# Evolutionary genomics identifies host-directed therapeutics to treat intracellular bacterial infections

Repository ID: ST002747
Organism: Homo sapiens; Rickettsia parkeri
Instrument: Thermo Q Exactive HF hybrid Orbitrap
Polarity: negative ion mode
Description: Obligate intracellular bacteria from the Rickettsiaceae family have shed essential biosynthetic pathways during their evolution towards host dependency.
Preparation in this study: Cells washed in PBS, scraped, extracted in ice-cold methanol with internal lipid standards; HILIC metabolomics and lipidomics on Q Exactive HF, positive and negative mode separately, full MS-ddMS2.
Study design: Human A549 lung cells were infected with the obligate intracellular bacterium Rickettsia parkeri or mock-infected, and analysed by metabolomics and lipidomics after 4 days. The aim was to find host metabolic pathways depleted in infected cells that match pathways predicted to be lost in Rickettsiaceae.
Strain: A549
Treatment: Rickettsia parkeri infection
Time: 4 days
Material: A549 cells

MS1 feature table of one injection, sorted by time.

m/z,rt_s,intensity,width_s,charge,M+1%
697.575,439,1.6e6,4,1,48
610.579,439,7.7e5,5,1,46
596.564,439,5.7e5,5,1,49
715.553,439,2.5e5,5,-,-
929.658,439,2.2e5,5,-,-
593.566,439,2.1e5,7,-,-
681.558,439,4.4e5,5,-,-
743.617,439,4.1e5,6,-,-
876.681,439,3.8e5,5,1,62
908.693,439,2.4e5,3,-,-
955.712,440,5.5e5,6,1,46
694.602,440,4.8e5,4,-,-
706.599,440,3.8e5,6,-,-
713.606,440,3.7e5,4,1,42
721.620,440,3.4e5,5,-,-
634.579,440,3.2e5,5,-,-
658.512,440,3.1e5,8,-,-
614.557,440,2.1e5,4,-,-
672.556,440,2.1e5,4,-,-
875.715,440,1.4e6,4,1,18
311.169,440,1.2e6,9,1,19
670.556,440,5.8e5,5,-,-
685.542,440,5.6e5,5,-,-
867.669,440,4.3e5,6,-,-
896.681,440,4.1e5,6,-,-
909.677,440,4.1e5,8,-,-
805.593,440,3.8e5,4,-,-
353.200,440,3.1e5,10,-,-
893.690,440,2.9e5,5,-,-
915.682,440,2.4e5,7,-,-
266.151,440,2.4e5,7,-,-
633.344,440,2.3e5,10,-,-
473.283,440,2.3e5,12,-,-
740.642,440,1.9e5,5,-,-
527.448,441,1.1e6,5,1,41
297.153,441,4.9e5,9,-,-
717.569,441,3.4e5,6,1,63
671.527,441,2.8e5,4,-,-
716.597,441,1.8e5,5,-,-
912.672,441,1.5e6,9,-,-
861.699,441,9.6e5,5,1,22
695.596,441,7.4e5,5,1,33
1587.275,441,3.1e5,4,1,78
929.698,441,2.2e5,8,-,-
773.652,441,1.9e5,5,1,77
908.679,441,1.8e5,4,-,-
265.148,441,1.3e6,9,-,-
950.693,441,1.1e6,5,1,47
806.608,441,8.4e5,11,1,63
339.200,441,6.6e5,9,-,-
626.549,441,4.3e5,16,-,-
592.569,441,3.7e5,3,-,-
675.391,441,3.6e5,13,1,61
693.624,441,3.3e5,4,-,-
393.284,441,3.2e5,4,-,-
1582.261,441,3.0e5,6,1,146
899.713,441,2.8e5,4,1,47
598.517,441,2.6e5,16,-,-
863.600,441,2.5e5,6,-,-
708.614,441,1.9e5,4,-,-
840.575,441,1.9e5,6,1,50
664.590,442,1.3e6,4,1,46
742.577,442,1.3e6,8,1,56
325.184,442,1.1e6,10,1,21
742.334,442,1.0e6,4,1,32
628.545,442,1.0e6,4,1,42
638.574,442,9.8e5,4,1,48
654.564,442,9.5e5,4,-,-
936.675,442,6.8e5,5,1,51
768.593,442,5.8e5,12,1,56
952.704,442,5.3e5,8,-,-
749.363,442,5.1e5,5,1,42
1590.266,442,5.1e5,4,1,123
799.667,442,4.6e5,4,1,45
309.174,442,4.6e5,11,-,-
1007.735,442,3.9e5,6,1,71
922.661,442,3.7e5,6,1,59
882.664,442,3.7e5,4,-,-
618.584,442,3.7e5,5,1,54
331.267,442,3.6e5,19,-,-
866.341,442,3.1e5,5,-,-
850.671,442,2.7e5,7,-,-
673.482,442,2.4e5,8,1,43
671.467,442,1.8e5,5,-,-
851.674,442,1.6e6,5,1,57
819.635,442,9.0e5,6,1,73
301.793,442,6.1e5,4,-,-
782.652,442,6.0e5,5,1,70
938.688,442,3.9e5,8,-,-
854.432,442,3.7e5,5,1,54
1131.765,442,2.6e5,6,1,52
760.515,442,2.6e5,9,-,-
668.580,442,2.3e5,4,-,-
397.227,442,1.8e5,10,-,-
711.559,442,1.8e5,6,-,-
1564.249,442,1.8e5,3,1,118
661.591,443,5.3e5,5,1,38
635.575,443,3.8e5,5,-,-
840.415,443,3.3e5,4,-,-
892.700,443,3.0e5,5,-,-
792.593,443,3.0e5,6,-,-
801.612,443,2.9e5,11,-,-
857.405,443,7.5e5,5,1,44
862.597,443,4.7e5,6,-,-
924.676,443,3.8e5,6,-,-
669.581,443,2.8e5,5,-,-
818.631,444,1.4e6,5,-,-
837.416,444,1.8e5,4,-,-
685.575,444,4.5e5,7,-,-
910.662,444,1.8e5,3,-,-
640.575,444,1.8e5,4,-,-
636.597,445,4.5e5,5,-,-
940.686,445,2.0e5,6,-,-
930.622,445,2.0e5,4,1,54
516.409,445,5.8e5,5,1,33
953.702,445,5.6e5,7,-,-
694.396,445,3.3e5,5,1,52
779.394,445,2.6e5,6,-,-
793.596,445,2.0e5,4,-,-
762.404,445,1.9e5,4,-,-
880.607,446,4.7e5,10,1,63
622.579,446,4.1e5,5,-,-
800.610,446,1.2e6,11,-,-
954.702,446,3.2e5,6,-,-
841.413,446,2.3e5,6,1,57
967.711,446,2.2e5,5,1,65
637.598,446,2.1e5,7,-,-
758.593,447,1.3e6,5,1,43
1210.806,447,9.5e5,5,1,61
644.599,447,9.0e5,5,1,49
894.707,447,4.5e5,5,1,54
805.587,447,4.4e5,6,-,-
872.641,447,4.4e5,8,1,64
838.436,447,2.8e5,4,1,61
897.679,447,2.7e5,8,-,-
866.591,447,2.4e5,11,-,-
1196.791,447,2.4e5,5,1,84
1150.783,447,2.0e5,4,1,71
785.648,447,4.4e5,5,-,-
720.616,447,2.4e5,6,-,-
745.611,447,2.0e5,5,1,54
718.602,448,1.8e5,5,1,63
1599.278,448,1.7e5,5,-,-
728.633,448,1.4e6,5,1,42
825.623,448,1.0e6,15,1,33
804.583,448,6.5e5,6,-,-
824.421,448,2.7e5,6,1,50
737.609,448,1.8e5,7,-,-
891.676,448,1.9e5,6,-,-
941.697,449,8.6e5,5,1,52
683.582,449,5.6e5,12,-,-
702.617,449,3.3e5,6,1,43
223.028,449,2.4e5,4,-,-
896.679,449,2.2e5,4,-,-
786.655,449,2.1e5,6,-,-
904.683,449,2.1e5,6,1,83
783.612,449,6.9e5,5,1,42
684.572,449,5.9e5,5,-,-
824.664,449,5.1e5,5,-,-
863.672,449,3.9e5,6,-,-
776.399,449,2.9e5,5,1,39
732.578,449,2.3e5,5,1,48
966.687,450,1.8e5,5,-,-
711.591,450,1.6e6,4,1,41
870.663,450,9.1e5,5,-,-
1057.750,450,6.3e5,6,1,77
648.594,450,3.5e5,6,1,46
694.601,450,3.0e5,5,-,-
861.642,450,2.3e5,5,-,-
686.571,450,2.1e5,4,-,-
871.663,451,1.0e6,4,-,-
914.687,451,3.1e5,7,-,-
732.624,451,1.9e5,6,-,-
877.663,451,3.9e5,4,-,-
901.673,452,3.3e5,11,-,-
885.437,452,2.1e5,4,-,-
830.607,452,1.7e5,4,1,77
876.660,453,1.0e6,5,-,-
1083.765,453,5.0e5,9,1,74
940.667,453,4.5e5,4,1,41
845.646,453,2.2e5,2,-,-
780.596,453,1.6e6,6,1,65
848.640,453,1.4e6,5,1,56
834.662,453,1.1e6,6,1,54
954.688,453,5.5e5,7,1,66
711.558,453,3.1e5,4,-,-
715.554,453,3.1e5,5,1,60
1220.826,453,3.0e5,6,1,91
958.694,453,2.7e5,6,1,47
732.544,453,2.4e5,4,1,51
926.651,453,2.3e5,5,1,54
972.648,453,1.9e5,4,1,45
820.646,453,9.7e5,6,1,51
729.570,453,5.1e5,4,-,-
896.698,453,4.7e5,4,-,-
697.543,453,2.6e5,5,1,67
806.610,454,7.4e5,6,1,57
877.698,454,5.8e5,6,-,-
712.557,454,2.9e5,5,1,42
832.622,454,2.5e5,8,1,62
